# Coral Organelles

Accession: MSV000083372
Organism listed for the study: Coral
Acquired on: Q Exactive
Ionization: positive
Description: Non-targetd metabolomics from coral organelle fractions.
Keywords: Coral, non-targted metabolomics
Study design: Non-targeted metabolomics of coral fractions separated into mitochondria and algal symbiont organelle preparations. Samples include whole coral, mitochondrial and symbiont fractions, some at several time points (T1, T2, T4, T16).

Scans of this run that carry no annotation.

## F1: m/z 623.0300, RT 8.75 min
```
m/z 287.9438 (I 4)
m/z 289.9415 (I 7)
m/z 290.9269 (I 7)
m/z 331.9525 (I 14)
m/z 333.9467 (I 5)
m/z 351.9577 (I 14)
m/z 353.9539 (I 7)
m/z 373.9638 (I 5)
m/z 391.9709 (I 5)
m/z 393.9692 (I 23)
m/z 395.9635 (I 5)
m/z 413.9731 (I 15)
m/z 415.9714 (I 14)
m/z 455.9881 (I 22)
m/z 457.9837 (I 7)
m/z 475.9930 (I 25)
m/z 477.9879 (I 39)
m/z 478.9904 (I 4)
m/z 540.0061 (I 100)
m/z 541.0088 (I 12)
m/z 558.0154 (I 34)
m/z 623.0331 (I 82)
```

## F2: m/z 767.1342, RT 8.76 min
```
m/z 149.0467 (I 5)
m/z 165.0941 (I 3)
m/z 184.0709 (I 8)
m/z 227.1987 (I 13)
m/z 228.2045 (I 8)
m/z 286.0071 (I 3)
m/z 287.0037 (I 3)
m/z 302.0437 (I 3)
m/z 303.0211 (I 3)
m/z 345.9676 (I 4)
m/z 356.0626 (I 4)
m/z 389.2614 (I 3)
m/z 419.9898 (I 3)
m/z 441.1714 (I 3)
m/z 501.7607 (I 3)
m/z 657.3229 (I 3)
m/z 707.0798 (I 5)
m/z 707.1757 (I 22)
m/z 708.1765 (I 12)
m/z 709.1623 (I 6)
m/z 710.1641 (I 6)
m/z 767.1368 (I 100)
```

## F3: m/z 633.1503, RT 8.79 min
```
m/z 167.0590 (I 15)
m/z 207.0286 (I 8)
m/z 223.0639 (I 58)
m/z 224.0641 (I 22)
m/z 225.0414 (I 39)
m/z 226.0435 (I 13)
m/z 227.0218 (I 8)
m/z 227.0423 (I 9)
m/z 283.0488 (I 9)
m/z 285.0086 (I 42)
m/z 286.0084 (I 13)
m/z 287.0123 (I 11)
m/z 299.0594 (I 65)
m/z 300.0580 (I 14)
m/z 301.0559 (I 22)
m/z 355.0688 (I 77)
m/z 356.0683 (I 33)
m/z 357.0661 (I 19)
m/z 359.0264 (I 12)
m/z 360.0190 (I 9)
m/z 371.0879 (I 7)
m/z 633.1495 (I 100)
```

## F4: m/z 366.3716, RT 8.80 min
```
m/z 284.2935 (I 100)
m/z 285.2970 (I 18)
m/z 366.3704 (I 14)
```

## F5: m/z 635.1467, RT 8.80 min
```
m/z 140.1137 (I 3)
m/z 151.1552 (I 3)
m/z 175.1467 (I 3)
m/z 181.0856 (I 5)
m/z 183.1169 (I 3)
m/z 219.1808 (I 4)
m/z 224.0644 (I 7)
m/z 226.0394 (I 6)
m/z 248.9932 (I 3)
m/z 268.9955 (I 4)
m/z 270.9612 (I 4)
m/z 275.9921 (I 3)
m/z 284.7992 (I 4)
m/z 285.0131 (I 4)
m/z 287.0050 (I 7)
m/z 300.0605 (I 6)
m/z 357.0643 (I 6)
m/z 361.0099 (I 4)
m/z 476.3197 (I 4)
m/z 633.1489 (I 100)
m/z 633.5099 (I 4)
m/z 635.1477 (I 66)
```

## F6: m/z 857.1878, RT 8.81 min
```
m/z 117.0918 (I 4)
m/z 184.0774 (I 4)
m/z 223.0634 (I 4)
m/z 225.0597 (I 3)
m/z 226.0493 (I 3)
m/z 241.0831 (I 3)
m/z 271.1147 (I 4)
m/z 285.0082 (I 5)
m/z 299.0651 (I 8)
m/z 301.0554 (I 6)
m/z 302.0634 (I 3)
m/z 355.0667 (I 6)
m/z 356.0639 (I 5)
m/z 357.0611 (I 7)
m/z 358.0716 (I 4)
m/z 360.0261 (I 6)
m/z 374.0945 (I 8)
m/z 415.0410 (I 3)
m/z 431.0806 (I 4)
m/z 542.1293 (I 3)
m/z 721.1874 (I 5)
m/z 857.1876 (I 100)
```

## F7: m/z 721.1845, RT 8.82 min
```
m/z 167.0608 (I 5)
m/z 223.0611 (I 5)
m/z 227.0227 (I 3)
m/z 227.2018 (I 15)
m/z 237.0679 (I 2)
m/z 283.2542 (I 2)
m/z 287.0092 (I 5)
m/z 299.0638 (I 3)
m/z 300.0231 (I 4)
m/z 301.0613 (I 7)
m/z 313.0909 (I 3)
m/z 314.0753 (I 4)
m/z 356.0732 (I 3)
m/z 357.0671 (I 7)
m/z 358.0659 (I 3)
m/z 359.0273 (I 5)
m/z 361.0280 (I 3)
m/z 369.0835 (I 4)
m/z 370.0877 (I 3)
m/z 371.0801 (I 6)
m/z 372.0804 (I 3)
m/z 721.1854 (I 100)
```

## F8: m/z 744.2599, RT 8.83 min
```
m/z 112.9747 (I 18)
m/z 149.0466 (I 49)
m/z 167.0575 (I 36)
m/z 250.0036 (I 20)
m/z 285.0196 (I 25)
m/z 299.0645 (I 47)
m/z 300.0619 (I 24)
m/z 307.1512 (I 18)
m/z 313.1267 (I 19)
m/z 344.9778 (I 18)
m/z 346.9695 (I 21)
m/z 355.0542 (I 29)
m/z 356.0737 (I 30)
m/z 400.9897 (I 37)
m/z 418.9913 (I 100)
m/z 419.9881 (I 49)
m/z 460.9455 (I 23)
m/z 474.9969 (I 23)
m/z 485.1037 (I 28)
m/z 489.0322 (I 19)
m/z 491.0564 (I 20)
m/z 588.4203 (I 18)
```

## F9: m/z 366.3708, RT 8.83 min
```
m/z 137.0926 (I 3)
m/z 284.2926 (I 100)
m/z 285.2953 (I 22)
```

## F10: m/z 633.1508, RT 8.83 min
```
m/z 109.1040 (I 7)
m/z 184.8868 (I 8)
m/z 194.1035 (I 5)
m/z 207.1105 (I 6)
m/z 223.0565 (I 9)
m/z 227.2006 (I 18)
m/z 237.0582 (I 6)
m/z 237.1527 (I 5)
m/z 246.9324 (I 6)
m/z 277.2172 (I 5)
m/z 285.0075 (I 9)
m/z 286.0030 (I 6)
m/z 287.0103 (I 13)
m/z 300.0599 (I 12)
m/z 301.0576 (I 7)
m/z 325.0670 (I 5)
m/z 329.1660 (I 5)
m/z 356.0658 (I 11)
m/z 357.0721 (I 8)
m/z 361.0232 (I 7)
m/z 413.0533 (I 5)
m/z 633.1498 (I 100)
```

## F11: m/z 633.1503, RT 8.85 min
```
m/z 156.0782 (I 6)
m/z 168.0634 (I 8)
m/z 223.0679 (I 23)
m/z 224.0658 (I 7)
m/z 225.0501 (I 6)
m/z 226.0443 (I 6)
m/z 227.2003 (I 26)
m/z 228.2037 (I 8)
m/z 271.2195 (I 6)
m/z 285.0085 (I 11)
m/z 286.0102 (I 5)
m/z 287.0177 (I 6)
m/z 297.1493 (I 6)
m/z 299.0542 (I 9)
m/z 301.0613 (I 8)
m/z 355.0708 (I 8)
m/z 356.0593 (I 6)
m/z 357.0685 (I 16)
m/z 360.0469 (I 5)
m/z 373.1059 (I 7)
m/z 375.0726 (I 5)
m/z 633.1497 (I 100)
```

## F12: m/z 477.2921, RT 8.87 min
```
m/z 147.1144 (I 8)
m/z 253.0424 (I 100)
m/z 254.0437 (I 12)
m/z 271.0523 (I 5)
m/z 309.1046 (I 30)
m/z 310.1114 (I 6)
m/z 327.1138 (I 4)
m/z 365.1669 (I 9)
m/z 366.1742 (I 4)
```

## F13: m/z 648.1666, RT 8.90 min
```
m/z 225.0548 (I 10)
m/z 237.0770 (I 15)
m/z 238.0814 (I 9)
m/z 239.0789 (I 11)
m/z 240.0739 (I 11)
m/z 241.0810 (I 6)
m/z 285.0147 (I 7)
m/z 287.0092 (I 7)
m/z 288.0074 (I 5)
m/z 289.0010 (I 5)
m/z 299.0654 (I 10)
m/z 300.0615 (I 6)
m/z 301.0592 (I 14)
m/z 302.0617 (I 5)
m/z 303.0637 (I 6)
m/z 355.0646 (I 7)
m/z 356.0709 (I 10)
m/z 357.0683 (I 20)
m/z 358.0688 (I 14)
m/z 360.0260 (I 6)
m/z 373.0974 (I 6)
m/z 648.1668 (I 100)
```

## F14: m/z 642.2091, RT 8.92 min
```
m/z 145.0611 (I 15)
m/z 167.0591 (I 12)
m/z 223.0626 (I 23)
m/z 225.0414 (I 18)
m/z 237.0796 (I 100)
m/z 237.2224 (I 12)
m/z 238.0804 (I 15)
m/z 239.0870 (I 12)
m/z 266.2450 (I 9)
m/z 267.0029 (I 9)
m/z 281.0475 (I 13)
m/z 285.0108 (I 40)
m/z 286.0094 (I 11)
m/z 294.2422 (I 12)
m/z 299.0609 (I 56)
m/z 300.0596 (I 11)
m/z 355.0688 (I 74)
m/z 356.0697 (I 29)
m/z 357.0665 (I 14)
m/z 359.0240 (I 23)
m/z 360.0235 (I 10)
m/z 371.1027 (I 13)
```

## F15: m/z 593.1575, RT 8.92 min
```
m/z 167.0552 (I 26)
m/z 223.0697 (I 10)
m/z 225.0426 (I 12)
m/z 226.0428 (I 12)
m/z 239.0937 (I 66)
m/z 241.0940 (I 11)
m/z 266.9948 (I 15)
m/z 281.0489 (I 13)
m/z 285.0092 (I 100)
m/z 286.0102 (I 26)
m/z 287.0066 (I 14)
m/z 299.0612 (I 52)
m/z 300.0587 (I 15)
m/z 301.0605 (I 13)
m/z 303.0182 (I 25)
m/z 310.3094 (I 13)
m/z 355.0693 (I 84)
m/z 356.0689 (I 30)
m/z 357.0772 (I 12)
m/z 400.9883 (I 16)
m/z 418.9936 (I 25)
m/z 419.9984 (I 11)
```

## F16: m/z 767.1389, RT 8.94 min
```
m/z 167.0519 (I 3)
m/z 190.9030 (I 2)
m/z 223.0706 (I 2)
m/z 224.0597 (I 2)
m/z 225.0660 (I 2)
m/z 226.0609 (I 2)
m/z 285.0153 (I 2)
m/z 293.1386 (I 2)
m/z 299.0594 (I 2)
m/z 301.0650 (I 2)
m/z 355.0725 (I 3)
m/z 356.0653 (I 3)
m/z 357.0689 (I 2)
m/z 359.0289 (I 2)
m/z 419.0020 (I 2)
m/z 419.9993 (I 2)
m/z 420.9926 (I 3)
m/z 489.0588 (I 2)
m/z 491.0598 (I 2)
m/z 707.1603 (I 3)
m/z 708.1743 (I 2)
m/z 767.1377 (I 100)
```

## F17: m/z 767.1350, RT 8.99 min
```
m/z 167.0570 (I 3)
m/z 184.0771 (I 3)
m/z 190.9022 (I 1)
m/z 225.0455 (I 2)
m/z 239.0888 (I 2)
m/z 299.0627 (I 4)
m/z 344.9763 (I 2)
m/z 355.0643 (I 2)
m/z 356.0670 (I 2)
m/z 357.0695 (I 2)
m/z 359.0237 (I 2)
m/z 361.0232 (I 2)
m/z 417.0416 (I 2)
m/z 418.9995 (I 2)
m/z 419.9977 (I 2)
m/z 420.9840 (I 4)
m/z 475.9932 (I 2)
m/z 491.0508 (I 2)
m/z 707.1665 (I 1)
m/z 708.1934 (I 1)
m/z 709.1694 (I 2)
m/z 767.1365 (I 100)
```

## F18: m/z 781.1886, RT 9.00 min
```
m/z 167.0552 (I 3)
m/z 223.0639 (I 7)
m/z 224.0648 (I 4)
m/z 225.0501 (I 4)
m/z 285.0105 (I 5)
m/z 286.0105 (I 3)
m/z 287.0072 (I 3)
m/z 299.0598 (I 11)
m/z 300.0631 (I 6)
m/z 301.0625 (I 6)
m/z 355.0690 (I 14)
m/z 356.0702 (I 11)
m/z 357.0678 (I 11)
m/z 358.0673 (I 4)
m/z 359.0274 (I 7)
m/z 360.0303 (I 6)
m/z 361.0246 (I 7)
m/z 371.0996 (I 4)
m/z 372.1006 (I 5)
m/z 373.0943 (I 4)
m/z 431.0865 (I 3)
m/z 781.1887 (I 100)
```

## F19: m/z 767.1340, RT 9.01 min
```
m/z 115.0742 (I 7)
m/z 117.0816 (I 6)
m/z 140.0817 (I 6)
m/z 149.1358 (I 6)
m/z 167.0575 (I 5)
m/z 184.0778 (I 10)
m/z 223.0690 (I 5)
m/z 225.0629 (I 5)
m/z 233.1658 (I 5)
m/z 239.0909 (I 9)
m/z 281.0600 (I 8)
m/z 285.0126 (I 9)
m/z 289.0049 (I 7)
m/z 299.0573 (I 10)
m/z 300.0693 (I 7)
m/z 321.1834 (I 5)
m/z 356.0555 (I 5)
m/z 360.0048 (I 5)
m/z 361.0266 (I 8)
m/z 418.9972 (I 5)
m/z 420.9999 (I 6)
m/z 767.1369 (I 100)
```

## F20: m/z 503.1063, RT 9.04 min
```
m/z 147.0662 (I 12)
m/z 165.0782 (I 7)
m/z 167.0559 (I 55)
m/z 168.0573 (I 8)
m/z 169.0478 (I 4)
m/z 239.0930 (I 13)
m/z 240.0971 (I 7)
m/z 281.0475 (I 21)
m/z 283.0298 (I 10)
m/z 284.0284 (I 15)
m/z 299.0189 (I 8)
m/z 299.0605 (I 100)
m/z 300.0637 (I 30)
m/z 301.0627 (I 19)
m/z 302.0504 (I 5)
m/z 344.9768 (I 37)
m/z 345.9761 (I 12)
m/z 346.9849 (I 6)
m/z 359.0271 (I 3)
m/z 360.0353 (I 6)
m/z 415.0381 (I 12)
m/z 416.0285 (I 4)
```

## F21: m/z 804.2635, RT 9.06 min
```
m/z 149.0455 (I 22)
m/z 167.0582 (I 68)
m/z 223.0632 (I 41)
m/z 225.0446 (I 27)
m/z 239.0932 (I 40)
m/z 285.0039 (I 21)
m/z 299.0601 (I 100)
m/z 300.0648 (I 35)
m/z 355.0678 (I 97)
m/z 356.0707 (I 35)
m/z 357.0681 (I 19)
m/z 359.0289 (I 94)
m/z 360.0332 (I 44)
m/z 361.0330 (I 35)
m/z 371.1039 (I 35)
m/z 373.0781 (I 26)
m/z 429.0923 (I 38)
m/z 430.0872 (I 19)
m/z 467.0995 (I 41)
m/z 468.1026 (I 21)
m/z 541.1149 (I 45)
m/z 542.1167 (I 23)
```

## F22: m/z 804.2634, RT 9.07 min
```
m/z 149.0420 (I 28)
m/z 167.0542 (I 48)
m/z 223.0648 (I 36)
m/z 225.0396 (I 21)
m/z 227.0432 (I 19)
m/z 239.0971 (I 47)
m/z 241.0953 (I 23)
m/z 299.0615 (I 79)
m/z 300.0633 (I 38)
m/z 355.0716 (I 100)
m/z 356.0730 (I 22)
m/z 357.0618 (I 19)
m/z 359.0283 (I 63)
m/z 359.0620 (I 33)
m/z 360.0316 (I 25)
m/z 361.0263 (I 18)
m/z 415.0337 (I 19)
m/z 416.0435 (I 22)
m/z 429.0841 (I 29)
m/z 467.1031 (I 33)
m/z 541.1206 (I 29)
m/z 542.1207 (I 26)
```

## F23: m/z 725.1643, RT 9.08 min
```
m/z 149.0457 (I 13)
m/z 167.0556 (I 35)
m/z 168.0576 (I 10)
m/z 225.0411 (I 13)
m/z 239.0957 (I 18)
m/z 240.0883 (I 14)
m/z 281.0527 (I 16)
m/z 285.0102 (I 10)
m/z 298.9855 (I 6)
m/z 299.0601 (I 100)
m/z 300.0616 (I 24)
m/z 301.0677 (I 7)
m/z 341.0117 (I 7)
m/z 344.9814 (I 16)
m/z 345.9781 (I 9)
m/z 355.0688 (I 12)
m/z 359.0282 (I 54)
m/z 360.0226 (I 16)
m/z 361.0286 (I 7)
m/z 362.0271 (I 7)
m/z 415.0363 (I 12)
m/z 496.2750 (I 9)
```

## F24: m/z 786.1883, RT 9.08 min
```
m/z 782.1901 (I 45)
m/z 783.1877 (I 100)
m/z 784.1862 (I 72)
m/z 786.1842 (I 16)
```

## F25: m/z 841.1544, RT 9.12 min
```
m/z 167.0589 (I 13)
m/z 190.8985 (I 7)
m/z 223.0668 (I 8)
m/z 225.0405 (I 10)
m/z 229.1270 (I 7)
m/z 355.0670 (I 9)
m/z 356.0709 (I 10)
m/z 357.0686 (I 7)
m/z 359.0399 (I 7)
m/z 372.1007 (I 7)
m/z 419.9485 (I 7)
m/z 435.2672 (I 8)
m/z 541.1395 (I 6)
m/z 675.4854 (I 41)
m/z 676.4854 (I 13)
m/z 676.5358 (I 7)
m/z 781.1926 (I 79)
m/z 782.1827 (I 67)
m/z 783.1876 (I 45)
m/z 784.1810 (I 12)
m/z 785.1816 (I 12)
m/z 841.1521 (I 100)
```

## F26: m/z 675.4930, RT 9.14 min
```
m/z 177.0972 (I 3)
m/z 281.2371 (I 4)
m/z 297.0685 (I 3)
m/z 322.2751 (I 3)
m/z 348.2501 (I 4)
m/z 360.0339 (I 3)
m/z 386.2339 (I 3)
m/z 391.2992 (I 3)
m/z 417.2784 (I 3)
m/z 421.2509 (I 3)
m/z 432.0761 (I 3)
m/z 435.2752 (I 19)
m/z 436.2807 (I 7)
m/z 474.2799 (I 3)
m/z 513.3392 (I 3)
m/z 543.3738 (I 3)
m/z 559.1438 (I 4)
m/z 588.4490 (I 18)
m/z 589.4609 (I 5)
m/z 657.4850 (I 7)
m/z 658.4651 (I 3)
m/z 675.4965 (I 100)
```

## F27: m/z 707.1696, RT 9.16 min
```
m/z 167.0391 (I 14)
m/z 223.0629 (I 73)
m/z 225.0495 (I 64)
m/z 226.0436 (I 30)
m/z 285.0153 (I 40)
m/z 286.0110 (I 23)
m/z 287.0089 (I 15)
m/z 297.0882 (I 33)
m/z 299.0707 (I 64)
m/z 300.0669 (I 49)
m/z 301.0668 (I 32)
m/z 302.0671 (I 14)
m/z 305.0276 (I 18)
m/z 343.0092 (I 14)
m/z 355.0738 (I 100)
m/z 356.0752 (I 68)
m/z 357.0777 (I 49)
m/z 358.0696 (I 35)
m/z 359.0276 (I 57)
m/z 360.0312 (I 32)
m/z 361.0326 (I 40)
m/z 373.0874 (I 26)
```

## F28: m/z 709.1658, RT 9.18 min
```
m/z 167.0626 (I 5)
m/z 223.0635 (I 16)
m/z 224.0621 (I 7)
m/z 225.0438 (I 12)
m/z 227.0281 (I 8)
m/z 285.0139 (I 8)
m/z 287.0066 (I 13)
m/z 299.0657 (I 12)
m/z 301.0559 (I 8)
m/z 305.0131 (I 5)
m/z 355.0619 (I 14)
m/z 356.0647 (I 13)
m/z 357.0666 (I 10)
m/z 358.0662 (I 8)
m/z 360.0316 (I 9)
m/z 361.0189 (I 11)
m/z 363.0128 (I 5)
m/z 381.3012 (I 5)
m/z 495.2629 (I 7)
m/z 547.4735 (I 5)
m/z 707.1677 (I 83)
m/z 709.1666 (I 100)
```

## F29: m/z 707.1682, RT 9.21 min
```
m/z 167.0589 (I 7)
m/z 223.0597 (I 6)
m/z 225.0505 (I 10)
m/z 227.0233 (I 5)
m/z 227.2021 (I 4)
m/z 261.1505 (I 4)
m/z 285.0086 (I 8)
m/z 287.0175 (I 5)
m/z 297.0750 (I 6)
m/z 299.0604 (I 11)
m/z 300.0614 (I 11)
m/z 301.0499 (I 5)
m/z 305.0216 (I 5)
m/z 355.0701 (I 14)
m/z 356.0727 (I 17)
m/z 357.0708 (I 14)
m/z 359.0218 (I 4)
m/z 361.0277 (I 5)
m/z 431.0741 (I 6)
m/z 448.1201 (I 4)
m/z 495.2657 (I 6)
m/z 707.1737 (I 100)
```

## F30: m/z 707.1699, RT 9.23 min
```
m/z 177.1134 (I 6)
m/z 223.0620 (I 17)
m/z 225.0439 (I 17)
m/z 226.0478 (I 10)
m/z 227.0471 (I 7)
m/z 255.2372 (I 9)
m/z 286.0188 (I 6)
m/z 299.0624 (I 19)
m/z 300.0697 (I 7)
m/z 301.0592 (I 18)
m/z 303.0227 (I 7)
m/z 355.0676 (I 14)
m/z 356.0726 (I 11)
m/z 357.0723 (I 11)
m/z 358.0715 (I 17)
m/z 359.0307 (I 15)
m/z 360.0291 (I 7)
m/z 361.0182 (I 12)
m/z 431.0799 (I 8)
m/z 432.0829 (I 7)
m/z 495.2677 (I 7)
m/z 707.1697 (I 100)
```
